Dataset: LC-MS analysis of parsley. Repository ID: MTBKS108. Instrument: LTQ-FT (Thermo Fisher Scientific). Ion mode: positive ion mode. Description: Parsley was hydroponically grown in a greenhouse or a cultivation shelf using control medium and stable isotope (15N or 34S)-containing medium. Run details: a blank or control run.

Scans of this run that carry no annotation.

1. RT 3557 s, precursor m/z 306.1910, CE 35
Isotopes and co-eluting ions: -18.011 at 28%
289.079 (100) / 288.183 (65) / 265.111 (35) / 270.255 (27) / 264.320 (22) / 271.078 (17) / 260.007 (16) / 112.841 (14) / 111.058 (13) / 257.219 (13) / 170.973 (12) / 282.976 (12) / 101.029 (11) / 163.996 (8) / 249.846 (6) / 96.945 (6) / 119.003 (5) / 246.185 (5) / 247.056 (5) / 190.054 (4) / 203.940 (4) / 109.095 (4)

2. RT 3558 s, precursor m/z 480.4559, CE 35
462.419 (100) / 463.353 (93) / 438.962 (33) / 421.206 (32) / 445.232 (29) / 434.238 (26) / 224.176 (21) / 454.912 (21) / 293.162 (20) / 420.208 (18) / 418.162 (18) / 412.874 (15) / 448.347 (13) / 451.873 (13) / 155.010 (13) / 189.149 (10) / 236.747 (10) / 398.930 (9) / 422.243 (9) / 255.940 (9) / 419.325 (8) / 150.886 (8)

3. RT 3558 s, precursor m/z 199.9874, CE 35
158.822 (100) / 183.019 (81) / 165.052 (28) / 182.209 (25) / 147.047 (14) / 85.017 (9) / 181.065 (4) / 80.897 (3) / 110.979 (2) / 68.893 (2) / 99.032 (2) / 97.007 (2) / 100.014 (2) / 112.101 (2) / 82.950 (2) / 163.048 (1) / 108.013 (1) / 82.007 (1) / 98.054 (1) / 70.996 (1) / 137.010 (1) / 176.802 (1)

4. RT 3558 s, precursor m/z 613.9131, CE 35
595.759 (100) / 576.987 (89) / 357.169 (83) / 605.090 (72) / 568.032 (66) / 407.137 (52) / 553.017 (49) / 481.508 (45) / 442.445 (39) / 391.429 (38) / 579.102 (33) / 304.180 (32) / 546.337 (31) / 427.241 (31) / 352.870 (31) / 538.585 (23) / 573.363 (19) / 482.246 (17)

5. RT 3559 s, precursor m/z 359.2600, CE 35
341.161 (100) / 323.313 (27) / 298.212 (14) / 312.951 (9) / 351.049 (7) / 315.115 (6) / 170.958 (6) / 271.159 (5) / 213.065 (5) / 321.056 (5) / 229.113 (4) / 292.052 (4) / 262.925 (4) / 302.968 (4) / 344.330 (4) / 314.187 (3) / 287.729 (3) / 193.158 (3) / 327.219 (3) / 247.055 (3) / 311.228 (3) / 251.262 (3)

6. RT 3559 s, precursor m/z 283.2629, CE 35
265.197 (100) / 247.215 (36) / 241.945 (17) / 149.178 (16) / 135.059 (15) / 123.010 (14) / 108.952 (13) / 95.052 (12) / 121.053 (7) / 97.069 (7) / 241.171 (7) / 165.021 (7) / 111.047 (5) / 267.013 (5) / 169.137 (5) / 138.987 (5) / 225.114 (5) / 209.045 (5) / 177.023 (5) / 237.278 (4) / 252.864 (4) / 205.139 (4)

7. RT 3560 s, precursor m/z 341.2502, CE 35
323.262 (100) / 305.257 (6) / 209.070 (5) / 197.033 (4) / 121.013 (4) / 175.054 (3) / 182.951 (3) / 295.020 (2) / 173.044 (2) / 161.132 (2) / 147.148 (2) / 211.109 (2) / 154.036 (1) / 324.232 (1) / 123.138 (1) / 259.144 (1) / 149.077 (1) / 189.079 (1) / 168.960 (1) / 231.062 (1) / 331.387 (1) / 109.041 (1)

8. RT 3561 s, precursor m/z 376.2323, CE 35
358.201 (100) / 359.127 (69) / 340.937 (56) / 327.035 (32) / 169.115 (23) / 312.682 (22) / 330.294 (17) / 323.064 (17) / 334.710 (15) / 315.043 (14) / 182.958 (14) / 349.754 (14) / 331.030 (13) / 348.336 (13) / 288.978 (13) / 180.963 (12) / 356.168 (11) / 227.099 (11) / 338.348 (10) / 167.110 (9) / 317.325 (9) / 220.069 (9)

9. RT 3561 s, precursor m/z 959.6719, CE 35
831.300 (100) / 812.912 (71) / 325.175 (51)

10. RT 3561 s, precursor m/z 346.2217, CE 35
328.180 (100) / 328.867 (72) / 311.140 (31) / 315.117 (21) / 310.208 (14) / 269.095 (11) / 238.892 (8) / 293.292 (7) / 197.003 (7) / 227.121 (6) / 182.884 (6) / 301.148 (5) / 304.188 (5) / 283.290 (4) / 241.113 (4) / 287.168 (4) / 305.755 (4) / 288.068 (4) / 296.769 (4) / 224.245 (4) / 169.044 (4) / 228.104 (3)

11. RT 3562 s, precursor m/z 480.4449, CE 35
462.277 (100) / 445.202 (66) / 463.202 (55) / 393.402 (46) / 416.672 (40) / 444.019 (39) / 420.955 (36) / 226.268 (34) / 341.218 (33) / 295.151 (31) / 391.349 (27) / 434.219 (25) / 311.132 (24) / 250.266 (23) / 336.190 (23) / 207.114 (23) / 458.235 (23) / 382.246 (23) / 378.341 (20) / 309.314 (20) / 221.017 (19) / 407.944 (19)

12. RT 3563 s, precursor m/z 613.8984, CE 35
595.535 (100) / 596.452 (56) / 569.910 (37) / 597.606 (29) / 255.143 (25) / 576.006 (25) / 488.242 (24) / 511.271 (24) / 551.793 (23) / 555.358 (22) / 568.284 (22) / 582.270 (18) / 567.207 (17) / 197.794 (16) / 403.161 (15) / 553.445 (15) / 436.460 (14) / 572.794 (14) / 557.628 (13) / 394.721 (12) / 469.227 (10) / 226.047 (9)

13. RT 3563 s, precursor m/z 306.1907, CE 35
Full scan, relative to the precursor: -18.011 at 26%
288.101 (100) / 289.051 (76) / 265.003 (59) / 270.871 (38) / 112.951 (16) / 264.064 (15) / 110.963 (13) / 169.147 (13) / 259.752 (13) / 138.991 (9) / 200.854 (9) / 114.942 (9) / 270.008 (9) / 215.868 (9) / 123.107 (8) / 96.970 (8) / 168.043 (8) / 155.095 (7) / 227.118 (7) / 167.027 (6) / 209.250 (6) / 256.977 (6)

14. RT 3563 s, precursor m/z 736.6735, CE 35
718.224 (100) / 683.674 (35) / 548.143 (27) / 576.362 (21) / 678.566 (20) / 690.246 (14) / 466.979 (12) / 552.529 (9) / 634.217 (9)

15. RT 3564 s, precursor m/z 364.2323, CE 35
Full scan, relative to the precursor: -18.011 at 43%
346.259 (100) / 322.977 (40) / 238.055 (37) / 328.164 (21) / 328.880 (19) / 122.935 (19) / 183.127 (18) / 277.094 (17) / 347.122 (16) / 319.119 (15) / 306.291 (12) / 146.944 (11) / 305.152 (11) / 343.977 (10) / 355.285 (10) / 281.279 (9) / 250.994 (9) / 231.157 (9) / 191.929 (8) / 268.039 (8) / 290.288 (7) / 215.947 (6)

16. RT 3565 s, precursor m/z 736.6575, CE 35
590.295 (100) / 690.087 (96) / 719.479 (81) / 643.127 (81) / 567.335 (70) / 392.309 (56) / 717.906 (54) / 468.886 (51) / 670.044 (51) / 460.473 (43) / 595.949 (38) / 409.309 (38) / 716.797 (38) / 393.223 (35) / 445.240 (32) / 322.997 (32) / 658.712 (27) / 693.659 (24)

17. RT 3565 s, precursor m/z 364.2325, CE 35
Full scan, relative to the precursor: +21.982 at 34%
346.241 (100) / 305.176 (21) / 328.113 (18) / 288.291 (15) / 337.080 (14) / 333.253 (14) / 306.979 (12) / 319.974 (11) / 220.951 (10) / 265.163 (10) / 355.854 (9) / 115.048 (9) / 143.812 (8) / 249.248 (8) / 223.128 (7) / 210.254 (7) / 317.769 (7) / 312.931 (7) / 234.208 (7) / 237.005 (6) / 293.181 (6) / 138.056 (5)

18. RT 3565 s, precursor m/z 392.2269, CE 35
148.974 (100) / 149.944 (34) / 166.999 (25) / 375.213 (12) / 374.266 (11) / 280.099 (9) / 329.083 (4) / 371.455 (4) / 340.974 (4) / 168.063 (3) / 361.110 (3) / 350.364 (3) / 169.210 (3) / 123.006 (2) / 356.241 (2) / 356.926 (2) / 310.100 (2) / 287.859 (1) / 193.129 (1) / 325.107 (1) / 271.854 (1) / 372.137 (1)

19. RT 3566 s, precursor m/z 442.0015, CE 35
423.348 (100) / 424.438 (42) / 367.338 (22) / 255.030 (18) / 382.240 (16) / 368.080 (15) / 383.261 (14) / 406.354 (13) / 323.173 (13) / 381.130 (13) / 281.211 (11) / 266.952 (11) / 419.016 (9) / 294.901 (9) / 174.136 (8) / 265.055 (8) / 209.076 (7) / 395.235 (7) / 239.102 (7) / 237.066 (7) / 386.769 (6) / 425.498 (6)

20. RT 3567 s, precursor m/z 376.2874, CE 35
358.772 (100) / 340.903 (67) / 357.943 (67) / 327.264 (18) / 313.011 (17) / 243.196 (14) / 331.212 (14) / 241.143 (13) / 323.365 (12) / 317.210 (12) / 332.250 (12) / 285.051 (12) / 271.080 (10) / 330.207 (10) / 352.772 (9) / 122.985 (9) / 289.184 (8) / 183.052 (8) / 225.225 (7) / 283.238 (6) / 214.800 (6) / 334.997 (6)

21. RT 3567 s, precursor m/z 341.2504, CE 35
323.217 (100) / 305.247 (6) / 247.135 (5) / 295.135 (4) / 134.928 (3) / 149.045 (3) / 209.037 (2) / 223.054 (2) / 245.280 (2) / 227.011 (2) / 165.134 (2) / 109.061 (2) / 255.123 (2) / 181.207 (2) / 235.196 (2) / 283.285 (1) / 137.148 (1) / 179.060 (1) / 174.890 (1) / 122.998 (1) / 121.065 (1) / 252.985 (1)

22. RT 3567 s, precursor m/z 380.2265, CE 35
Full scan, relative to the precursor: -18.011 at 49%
362.270 (100) / 363.145 (46) / 334.303 (15) / 336.064 (14) / 290.111 (12) / 345.022 (8) / 113.104 (8) / 344.003 (8) / 321.206 (7) / 286.229 (7) / 324.356 (6) / 339.056 (6) / 330.152 (5) / 318.046 (5) / 280.874 (4) / 322.222 (4) / 306.096 (4) / 209.126 (4) / 265.873 (2) / 359.930 (2)

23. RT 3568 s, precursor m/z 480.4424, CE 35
462.289 (100) / 463.151 (48) / 445.254 (41) / 241.814 (27) / 434.955 (25) / 360.049 (24) / 427.152 (22) / 318.841 (21) / 323.220 (19) / 170.971 (18) / 421.159 (17) / 393.269 (15) / 422.132 (15) / 409.356 (15) / 439.426 (14) / 293.227 (14) / 210.894 (14) / 177.211 (13) / 204.187 (12) / 219.140 (12) / 460.553 (12) / 327.375 (12)

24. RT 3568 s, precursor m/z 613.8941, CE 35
567.780 (100) / 577.094 (71) / 596.610 (69) / 608.051 (55) / 478.883 (54) / 413.008 (54) / 595.576 (52) / 578.417 (48) / 481.462 (44) / 311.346 (38) / 579.260 (36) / 411.065 (35) / 353.288 (30) / 539.383 (30) / 282.891 (29) / 483.586 (29) / 525.314 (27) / 511.490 (27) / 585.848 (25) / 175.142 (22) / 209.068 (19) / 309.146 (19)

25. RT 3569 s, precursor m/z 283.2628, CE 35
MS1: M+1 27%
265.280 (100) / 247.263 (49) / 94.903 (23) / 123.157 (18) / 109.089 (17) / 241.947 (13) / 135.056 (10) / 107.059 (7) / 177.190 (7) / 191.177 (6) / 81.003 (6) / 165.105 (6) / 92.863 (6) / 267.192 (5) / 163.202 (5) / 133.008 (5) / 255.162 (5) / 241.170 (5) / 223.166 (4) / 155.036 (4) / 183.114 (4) / 137.129 (4)

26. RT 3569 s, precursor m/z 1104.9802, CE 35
725.941 (100)

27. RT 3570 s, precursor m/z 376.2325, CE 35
341.065 (100) / 332.357 (93) / 334.699 (78) / 309.054 (48) / 292.136 (42) / 331.354 (38) / 153.107 (34) / 330.076 (34) / 241.046 (33) / 124.835 (31) / 320.053 (30) / 348.058 (28) / 316.055 (27) / 292.999 (26) / 327.273 (25) / 307.280 (24) / 228.060 (24) / 209.264 (23) / 272.866 (20) / 143.131 (19) / 345.079 (19) / 323.093 (17)

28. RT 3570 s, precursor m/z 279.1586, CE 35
204.811 (100) / 261.129 (73) / 221.170 (56) / 234.871 (28) / 193.033 (24) / 149.137 (20) / 233.204 (20) / 263.085 (18) / 243.273 (17) / 201.208 (16) / 251.204 (13) / 252.914 (11) / 238.957 (10) / 190.943 (10) / 155.007 (9) / 209.029 (8) / 217.174 (7) / 144.952 (7) / 166.894 (6) / 202.982 (6) / 160.960 (6) / 135.024 (6)

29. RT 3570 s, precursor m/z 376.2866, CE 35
359.085 (100) / 340.971 (63) / 358.112 (60) / 291.238 (22) / 330.358 (20) / 327.124 (18) / 264.915 (17) / 169.095 (15) / 303.297 (13) / 331.232 (11) / 152.959 (11) / 288.262 (10) / 322.307 (10) / 268.308 (10) / 335.236 (9) / 367.320 (9) / 323.034 (9) / 226.916 (8) / 317.229 (8) / 155.098 (8) / 193.049 (7) / 283.214 (7)

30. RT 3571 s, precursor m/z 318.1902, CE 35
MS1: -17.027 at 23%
300.805 (100) / 283.178 (11) / 241.106 (7) / 97.060 (5) / 154.978 (5) / 269.247 (5) / 225.215 (3) / 113.038 (3) / 114.987 (3) / 183.075 (3) / 242.722 (3) / 168.965 (3) / 137.070 (3) / 141.089 (2) / 143.070 (2) / 165.169 (2) / 272.061 (2) / 272.958 (2) / 200.971 (2) / 265.160 (2) / 184.906 (2) / 108.970 (2)

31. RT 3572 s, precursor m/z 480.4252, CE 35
462.331 (100) / 423.092 (40) / 383.737 (33) / 444.741 (32) / 407.246 (24) / 345.740 (20) / 379.958 (19) / 293.282 (17) / 253.145 (17) / 463.177 (14) / 460.770 (14) / 230.989 (13) / 408.390 (12) / 449.047 (12) / 141.033 (10) / 325.385 (10) / 320.299 (10) / 393.032 (10) / 237.248 (9) / 363.016 (8) / 169.042 (8) / 418.131 (8)

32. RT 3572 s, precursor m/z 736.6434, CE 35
662.190 (100) / 607.242 (84) / 719.030 (79) / 550.368 (51) / 715.312 (46) / 689.296 (44) / 717.885 (40) / 549.497 (35) / 400.282 (35) / 705.869 (33) / 679.739 (24) / 630.648 (22) / 734.670 (20) / 644.733 (17) / 650.468 (15)

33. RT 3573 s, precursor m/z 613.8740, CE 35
596.141 (100) / 340.897 (68) / 489.519 (59) / 577.490 (57) / 568.231 (54) / 405.013 (39) / 555.604 (34) / 352.153 (33) / 579.241 (32) / 457.540 (32) / 268.300 (30) / 509.552 (23) / 351.266 (21) / 347.401 (21) / 239.004 (20) / 356.308 (20) / 483.082 (20) / 569.349 (17) / 592.777 (17) / 563.846 (16) / 479.303 (16)

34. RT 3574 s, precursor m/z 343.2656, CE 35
325.202 (100) / 307.081 (5) / 269.227 (2) / 255.003 (2) / 301.975 (2) / 296.950 (2) / 202.965 (1) / 247.291 (1) / 283.128 (1) / 301.113 (1)

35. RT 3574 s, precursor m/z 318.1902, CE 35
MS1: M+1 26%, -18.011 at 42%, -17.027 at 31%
300.951 (100) / 300.143 (24) / 283.076 (9) / 156.993 (7) / 183.114 (7) / 254.729 (5) / 155.035 (5) / 240.959 (5) / 286.865 (5) / 269.134 (4) / 169.034 (4) / 200.890 (4) / 165.176 (4) / 113.113 (3) / 167.102 (3) / 264.946 (3) / 97.058 (3) / 212.941 (2) / 272.928 (2) / 246.879 (2) / 227.018 (2) / 262.248 (2)

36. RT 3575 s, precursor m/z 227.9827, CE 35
186.945 (100) / 210.252 (20) / 211.145 (11) / 193.193 (9) / 207.224 (6) / 169.043 (3) / 169.896 (3) / 163.042 (2) / 175.105 (2) / 181.176 (2) / 143.964 (2) / 192.091 (1) / 191.185 (1) / 95.048 (1) / 113.150 (1) / 167.017 (1) / 151.019 (1) / 76.968 (1) / 185.095 (1) / 110.857 (1)

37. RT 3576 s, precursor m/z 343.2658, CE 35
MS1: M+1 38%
325.244 (100) / 307.289 (3) / 269.112 (3) / 227.194 (2) / 285.080 (1) / 137.065 (1) / 183.127 (1)

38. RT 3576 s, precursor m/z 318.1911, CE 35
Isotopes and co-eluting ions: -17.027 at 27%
301.118 (100) / 283.013 (16) / 183.137 (9) / 168.961 (5) / 108.895 (4) / 240.921 (4) / 272.903 (4) / 99.024 (4) / 268.934 (4) / 246.149 (4) / 112.850 (3) / 237.247 (3) / 201.069 (3) / 282.243 (3) / 153.097 (3) / 262.190 (3) / 287.075 (2) / 167.162 (2) / 247.225 (2) / 193.015 (2) / 137.032 (2) / 225.130 (2)

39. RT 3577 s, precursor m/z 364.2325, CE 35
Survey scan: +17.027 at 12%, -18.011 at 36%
346.105 (100) / 328.867 (24) / 123.150 (24) / 347.179 (19) / 300.842 (14) / 323.030 (13) / 302.159 (11) / 139.055 (10) / 336.231 (9) / 355.273 (8) / 112.850 (8) / 121.063 (7) / 251.267 (7) / 182.132 (6) / 192.001 (6) / 210.006 (5) / 249.885 (5) / 177.968 (5) / 151.950 (4) / 337.014 (4) / 219.893 (4) / 306.307 (4)

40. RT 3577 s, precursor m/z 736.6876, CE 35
704.831 (100) / 577.656 (87) / 690.219 (82) / 719.605 (40) / 724.443 (40) / 293.169 (34) / 649.309 (32) / 410.283 (23) / 718.473 (20) / 710.912 (18) / 359.293 (18)

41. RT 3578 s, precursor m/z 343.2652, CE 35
325.176 (100) / 307.267 (3) / 255.149 (2) / 247.290 (1) / 326.041 (1) / 109.053 (1) / 249.038 (1)

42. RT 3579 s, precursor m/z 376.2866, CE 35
341.260 (100) / 359.250 (61) / 330.212 (32) / 168.820 (23) / 298.921 (22) / 286.793 (18) / 326.831 (15) / 312.908 (13) / 297.326 (13) / 301.032 (12) / 320.099 (12) / 141.098 (10) / 306.220 (10) / 184.238 (10) / 202.804 (10) / 334.682 (9) / 123.157 (9) / 332.137 (9) / 319.332 (9) / 292.854 (9) / 190.239 (8) / 239.058 (8)

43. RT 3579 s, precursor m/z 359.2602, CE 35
341.190 (100) / 226.233 (55) / 323.233 (14) / 313.143 (7) / 134.075 (6) / 342.214 (5) / 271.252 (5) / 324.390 (4) / 187.073 (3) / 281.820 (3) / 310.363 (3) / 284.187 (3) / 285.135 (2) / 275.865 (2) / 211.069 (2) / 252.956 (2) / 327.215 (2) / 194.227 (2) / 125.026 (2) / 275.204 (2) / 289.923 (2) / 206.983 (2)

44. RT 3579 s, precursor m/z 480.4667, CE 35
462.389 (100) / 463.405 (44) / 447.652 (21) / 445.376 (18) / 435.057 (18) / 280.173 (17) / 457.781 (16) / 169.156 (14) / 292.839 (13) / 422.390 (13) / 357.338 (10) / 469.920 (10) / 420.327 (9) / 263.211 (8) / 358.951 (8) / 336.775 (7) / 393.160 (7) / 438.125 (6) / 439.366 (6) / 421.436 (5) / 358.147 (5) / 333.275 (5)

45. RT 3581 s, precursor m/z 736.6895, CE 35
718.459 (100) / 720.063 (51) / 690.040 (49) / 700.660 (48) / 539.083 (43) / 520.595 (33) / 719.155 (29) / 717.421 (29) / 581.565 (28) / 307.835 (21) / 564.444 (19) / 315.075 (19) / 367.321 (19) / 546.393 (19)

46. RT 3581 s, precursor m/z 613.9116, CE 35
596.697 (100) / 555.366 (64) / 584.946 (48) / 441.369 (41) / 399.462 (36) / 513.298 (36) / 534.481 (35) / 307.135 (31) / 354.726 (30) / 595.476 (28) / 478.129 (28) / 363.286 (25) / 485.974 (24) / 554.490 (23) / 448.349 (22) / 496.374 (22) / 251.168 (20) / 243.143 (18) / 310.966 (18) / 411.335 (17) / 407.744 (17) / 353.207 (15)

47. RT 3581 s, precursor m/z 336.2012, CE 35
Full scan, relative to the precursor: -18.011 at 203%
300.716 (100) / 317.773 (81) / 319.172 (75) / 123.029 (58) / 294.965 (51) / 169.123 (36) / 201.048 (34) / 251.213 (31) / 115.055 (29) / 222.203 (28) / 98.972 (27) / 320.214 (25) / 258.198 (24) / 127.142 (22) / 293.039 (21) / 117.029 (20) / 177.144 (20) / 290.041 (18) / 283.021 (17) / 100.990 (17) / 292.063 (15) / 305.254 (15)

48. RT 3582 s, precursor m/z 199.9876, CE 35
158.963 (100) / 183.054 (27) / 182.108 (10) / 165.125 (8) / 83.026 (4) / 181.078 (4) / 121.952 (4) / 69.010 (3) / 97.067 (3) / 84.988 (3) / 66.908 (3) / 110.961 (3) / 100.932 (3) / 98.009 (3) / 106.961 (3) / 84.035 (3) / 121.010 (3) / 99.970 (2) / 163.096 (2) / 70.021 (2) / 153.093 (2) / 107.887 (2)

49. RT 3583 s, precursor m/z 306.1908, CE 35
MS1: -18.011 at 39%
288.942 (100) / 288.105 (91) / 112.974 (26) / 260.160 (16) / 265.248 (15) / 271.002 (15) / 270.116 (14) / 228.930 (13) / 180.998 (7) / 283.054 (7) / 241.029 (7) / 192.973 (7) / 248.159 (6) / 167.160 (5) / 143.135 (5) / 279.189 (5) / 262.266 (5) / 235.253 (5) / 99.071 (4) / 136.128 (4) / 256.832 (4) / 101.074 (3)

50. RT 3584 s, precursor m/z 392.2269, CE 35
148.906 (100) / 150.004 (42) / 374.289 (30) / 166.840 (17) / 279.912 (15) / 356.846 (15) / 278.986 (13) / 343.176 (10) / 296.242 (7) / 375.242 (7) / 333.795 (6) / 259.848 (6) / 168.086 (5) / 329.243 (5) / 321.165 (4) / 275.715 (3) / 261.972 (3) / 309.152 (3) / 316.802 (3) / 350.700 (3) / 156.906 (2) / 110.969 (2)

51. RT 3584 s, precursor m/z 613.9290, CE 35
603.540 (100) / 359.224 (97) / 496.472 (81) / 353.297 (76) / 437.221 (61) / 555.309 (60) / 357.192 (58) / 383.935 (56) / 539.387 (56) / 565.234 (48) / 595.572 (47) / 569.878 (46) / 456.219 (42) / 382.272 (38) / 593.445 (36) / 383.137 (35) / 576.017 (34) / 423.068 (33) / 367.199 (33) / 525.447 (30) / 222.872 (30) / 326.331 (29)

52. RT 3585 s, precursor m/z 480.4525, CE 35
462.366 (100) / 423.199 (70) / 444.508 (55) / 387.834 (43) / 419.302 (40) / 165.066 (38) / 378.114 (37) / 436.422 (36) / 422.249 (34) / 156.908 (34) / 262.099 (32) / 251.267 (29) / 379.200 (28) / 163.055 (27) / 277.263 (27) / 287.235 (27) / 463.538 (22) / 300.827 (22) / 237.215 (22) / 344.257 (21) / 402.734 (20) / 401.075 (18)

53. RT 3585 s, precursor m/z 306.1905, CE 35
288.147 (100) / 289.057 (78) / 264.989 (61) / 270.079 (34) / 271.009 (34) / 112.982 (33) / 260.027 (20) / 282.832 (15) / 268.758 (14) / 175.945 (10) / 115.003 (9) / 200.945 (9) / 111.036 (9) / 285.253 (9) / 276.696 (8) / 100.983 (8) / 151.071 (8) / 109.020 (6) / 246.071 (6) / 93.047 (6) / 160.102 (5) / 152.943 (5)

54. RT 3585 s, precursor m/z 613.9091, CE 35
595.405 (100) / 573.277 (64) / 481.440 (58) / 596.243 (54) / 253.019 (51) / 521.393 (45) / 582.637 (44) / 551.763 (38) / 309.165 (35) / 555.422 (34) / 583.530 (33) / 451.073 (32) / 508.102 (24) / 427.471 (22) / 267.094 (22) / 394.824 (22) / 567.927 (21) / 311.682 (19) / 597.197 (17) / 557.928 (16) / 449.018 (16) / 552.942 (16)

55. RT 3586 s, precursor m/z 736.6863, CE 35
642.017 (100) / 677.253 (39) / 559.123 (35) / 610.311 (32) / 527.327 (27) / 718.807 (25)

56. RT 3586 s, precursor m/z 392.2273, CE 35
148.859 (100) / 150.073 (33) / 280.040 (26) / 374.122 (22) / 167.025 (17) / 356.873 (17) / 374.751 (15) / 278.920 (11) / 260.297 (8) / 168.133 (6) / 316.198 (4) / 123.096 (4) / 341.293 (3) / 250.958 (3) / 383.171 (3) / 183.044 (2) / 356.029 (2) / 293.246 (2) / 291.362 (2) / 197.064 (2) / 267.059 (2) / 383.957 (2)

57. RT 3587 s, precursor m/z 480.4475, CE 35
463.415 (100) / 462.427 (94) / 433.702 (78) / 434.696 (63) / 465.209 (54) / 420.926 (54) / 438.839 (49) / 422.687 (44) / 416.828 (38) / 435.350 (34) / 377.345 (34) / 470.960 (33) / 314.383 (30) / 392.412 (26) / 444.279 (23) / 238.013 (22) / 436.185 (21) / 390.479 (19) / 246.957 (19) / 386.723 (19) / 167.026 (17) / 292.169 (16)

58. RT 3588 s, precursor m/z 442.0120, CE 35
424.178 (100) / 383.175 (100) / 253.136 (82) / 423.257 (77) / 369.173 (61) / 381.284 (54) / 400.872 (52) / 309.143 (45) / 345.210 (41) / 407.060 (32) / 301.120 (23) / 363.383 (23) / 267.187 (20) / 315.244 (18) / 160.926 (17) / 269.272 (16) / 353.058 (15) / 151.038 (15) / 319.339 (14) / 297.073 (13) / 325.098 (12) / 425.058 (12)

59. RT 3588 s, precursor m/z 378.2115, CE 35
360.308 (100) / 361.113 (59) / 288.725 (27) / 342.948 (22) / 210.165 (20) / 139.096 (13) / 359.221 (10) / 294.272 (9) / 112.980 (9) / 320.116 (9) / 319.249 (8) / 332.150 (7) / 329.398 (6) / 354.885 (6) / 126.982 (6) / 152.112 (6) / 320.917 (6) / 336.070 (5) / 227.288 (5) / 229.212 (5) / 336.899 (5) / 296.127 (5)

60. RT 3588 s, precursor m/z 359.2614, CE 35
341.222 (100) / 226.254 (29) / 323.365 (19) / 350.381 (8) / 342.116 (6) / 310.084 (5) / 313.280 (5) / 299.757 (4) / 186.109 (3) / 205.191 (3) / 318.196 (3) / 181.020 (3) / 328.107 (3) / 132.970 (3) / 305.338 (3) / 188.796 (3) / 227.251 (2) / 147.017 (2) / 339.131 (2) / 329.119 (2) / 153.171 (2) / 324.000 (2)

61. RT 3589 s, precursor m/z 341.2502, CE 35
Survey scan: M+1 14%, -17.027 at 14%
323.209 (100) / 324.194 (5) / 304.896 (5) / 247.204 (5) / 182.974 (4) / 209.062 (4) / 135.015 (3) / 253.267 (3) / 266.964 (3) / 120.996 (2) / 295.267 (2) / 300.096 (2) / 245.311 (2) / 281.185 (2) / 313.194 (2) / 109.004 (2) / 154.161 (2) / 309.240 (1) / 146.995 (1) / 217.229 (1) / 297.270 (1) / 122.894 (1)

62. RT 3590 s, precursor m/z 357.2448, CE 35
339.204 (100) / 315.862 (6) / 321.293 (5) / 308.224 (3) / 269.061 (2) / 352.086 (2) / 284.261 (2) / 295.242 (2) / 211.148 (2) / 311.058 (1) / 250.033 (1) / 225.078 (1) / 263.253 (1) / 198.936 (1) / 147.162 (1) / 297.019 (1) / 161.031 (1) / 287.354 (1)

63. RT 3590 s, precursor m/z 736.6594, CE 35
594.432 (100) / 727.092 (62) / 719.086 (26) / 676.447 (25) / 493.121 (24) / 448.044 (22) / 479.181 (20) / 701.587 (19) / 510.469 (17) / 717.992 (14)
